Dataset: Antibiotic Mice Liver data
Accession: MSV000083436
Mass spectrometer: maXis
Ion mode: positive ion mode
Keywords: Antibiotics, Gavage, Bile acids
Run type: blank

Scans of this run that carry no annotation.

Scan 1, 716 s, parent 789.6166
mz = [124.085, 164.002, 184.072, 185.075, 355.055];
intensity = [122, 51, 999, 102, 85];

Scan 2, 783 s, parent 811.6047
mz = [98.984, 146.984, 165.025, 184.073, 185.077, 186.072, 485.243, 627.516];
intensity = [42, 121, 56, 999, 129, 92, 46, 78];

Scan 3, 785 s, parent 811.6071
mz = [146.985, 184.033, 184.073, 184.113, 185.071, 186.081, 241.234, 252.944, 375.208, 750.573, 751.529, 809.682];
intensity = [121, 49, 999, 50, 108, 167, 45, 45, 45, 55, 70, 51];

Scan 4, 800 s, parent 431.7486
mz = [124.999, 163.016, 167.005, 170.993, 184.072, 189.001, 189.017, 191.009, 191.036, 205.015, 207.030, 219.010, 223.024, 252.055, 256.000, 264.272, 419.269, 420.261];
intensity = [238, 375, 186, 115, 999, 113, 146, 208, 111, 185, 104, 98, 102, 111, 104, 131, 187, 103];

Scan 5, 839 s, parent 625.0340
mz = [331.952, 351.962, 393.969, 413.976, 415.972, 455.986, 457.982, 475.990, 477.990, 478.985, 540.008, 541.013, 558.017, 621.892, 622.029, 623.032];
intensity = [17, 14, 33, 24, 20, 35, 14, 30, 59, 13, 131, 34, 49, 12, 999, 258];
